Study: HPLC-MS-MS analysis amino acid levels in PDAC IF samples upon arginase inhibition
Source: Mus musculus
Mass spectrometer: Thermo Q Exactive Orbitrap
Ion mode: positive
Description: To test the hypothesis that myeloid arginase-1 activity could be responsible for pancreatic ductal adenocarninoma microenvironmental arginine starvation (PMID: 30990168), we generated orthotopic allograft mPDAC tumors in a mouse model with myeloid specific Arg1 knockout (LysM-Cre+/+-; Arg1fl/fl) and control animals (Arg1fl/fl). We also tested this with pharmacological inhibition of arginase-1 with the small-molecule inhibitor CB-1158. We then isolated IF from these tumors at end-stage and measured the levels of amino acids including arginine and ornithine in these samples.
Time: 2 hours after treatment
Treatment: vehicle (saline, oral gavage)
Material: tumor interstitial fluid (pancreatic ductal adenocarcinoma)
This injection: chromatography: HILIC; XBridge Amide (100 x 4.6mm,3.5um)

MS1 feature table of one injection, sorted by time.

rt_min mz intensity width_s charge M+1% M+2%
7.78 123.0439 2.6e5 13 - - -
7.78 225.0715 2.3e5 31 - - -
7.78 193.9979 2.0e5 9 - - -
7.78 290.0759 1.7e5 7 - - -
7.78 104.6030 1.5e5 6 - - -
7.78 103.6137 1.5e5 20 - - -
7.78 173.0814 1.5e5 10 - - -
7.78 166.0512 1.4e5 31 - - -
7.78 85.0276 1.3e5 9 - - -
7.78 147.1172 1.0e5 21 - - -
7.78 269.0440 1.0e5 7 - - -
7.78 160.1159 9.8e4 70 - - -
7.78 259.0600 8.7e4 17 - - -
7.78 193.1144 6.5e4 9 - - -
7.78 190.1013 6.5e4 9 - - -
7.80 130.0672 6.0e5 10 - - -
7.80 229.1542 4.2e5 10 - - -
7.80 162.0499 3.7e5 10 - - -
7.80 338.0861 2.1e5 7 - - -
7.80 203.9318 1.7e5 6 - - -
7.80 204.0156 1.7e5 13 - - -
7.80 147.0439 1.5e5 10 - - -
7.80 411.1165 1.4e5 11 - - -
7.80 187.9575 1.0e5 6 - - -
7.80 60.0807 9.4e4 11 - - -
7.80 211.0686 8.9e4 7 - - -
7.80 233.1344 8.5e4 7 - - -
7.80 88.1120 7.0e4 37 - - -
7.80 74.0235 5.7e4 9 - - -
7.83 307.0951 5.0e5 7 - - -
7.83 127.0757 2.8e5 11 - - -
7.83 310.9736 2.7e5 9 - - -
7.83 435.9882 2.3e5 6 - - -
7.83 194.1122 2.0e5 11 - - -
7.83 176.0105 2.0e5 7 - - -
7.83 294.9996 1.7e5 7 - - -
7.83 420.0141 1.6e5 7 - - -
7.83 144.0960 1.5e5 10 - - -
7.83 244.2016 1.2e5 13 - - -
7.83 332.2201 1.1e5 11 - - -
7.83 160.0365 1.1e5 7 - - -
7.83 261.9455 1.0e5 7 - - -
7.83 211.0119 8.4e4 7 - - -
7.83 286.9979 7.9e4 14 - - -
7.85 104.1009 5.2e5 10 - - -
7.85 126.0118 4.3e5 11 - - -
7.85 104.1132 3.0e5 27 - - -
7.85 265.0161 2.6e5 13 - - -
7.85 204.9950 1.9e5 13 - - -
7.85 165.1262 1.7e5 11 - - -
7.85 196.1078 1.6e5 7 - - -
7.85 288.9828 1.1e5 14 - - -
7.85 76.0878 1.0e5 11 - - -
7.85 471.3521 9.2e4 9 - - -
7.85 245.0962 9.2e4 7 - - -
7.85 287.0478 8.9e4 11 - - -
7.85 442.1360 7.9e4 6 - - -
7.85 201.1119 5.4e4 9 - - -
7.87 330.0092 6.5e5 13 - - -
7.87 493.1290 6.4e5 7 - - -
7.87 273.0180 6.1e5 16 - - -
7.87 126.0137 5.4e5 14 - - -
7.87 198.0871 3.9e5 9 - - -
7.87 306.0481 2.8e5 10 - - -
7.87 499.1424 1.3e5 7 - - -
7.87 104.6033 1.3e5 10 - - -
7.87 230.0439 1.1e5 14 - - -
7.87 251.1100 1.1e5 6 - - -
7.87 314.0313 8.9e4 13 - - -
7.87 368.1151 8.6e4 11 - - -
7.87 174.1123 5.8e4 13 - - -
7.90 126.0746 4.1e5 10 - - -
7.90 168.0434 2.9e5 13 - - -
7.90 124.0951 2.4e5 10 - - -
7.92 395.0234 3.2e5 8 - - -
7.92 144.0478 1.7e5 9 - - -
7.92 80.9635 1.7e5 14 - - -
7.92 186.0541 1.6e5 9 - - -
7.92 252.0342 1.6e5 9 - - -
7.92 144.0451 1.5e5 11 - - -
7.92 332.5165 1.4e5 6 - - -
7.92 257.1160 1.3e5 13 - - -
7.92 130.0218 1.2e5 11 - - -
7.92 264.0319 9.5e4 16 - - -
7.92 264.1335 8.5e4 14 - - -
7.92 121.1002 8.0e4 40 - - -
7.92 387.0343 7.0e4 7 - - -
7.94 189.0300 4.8e5 16 - - -
7.94 133.0607 3.8e5 7 - - -
7.94 295.1280 1.6e5 11 - - -
7.94 119.0161 1.0e5 13 - - -
7.94 184.0748 9.3e4 11 - - -
7.94 457.5302 8.1e4 7 - - -
7.94 174.1317 6.6e4 14 - - -
7.94 62.7580 6.1e4 7 - - -
7.97 270.0096 3.5e5 11 - - -
7.97 104.1145 2.4e5 10 - - -
7.97 288.9918 1.9e5 13 - - -
7.97 104.1465 1.8e5 23 - - -
7.97 185.0586 1.8e5 13 - - -
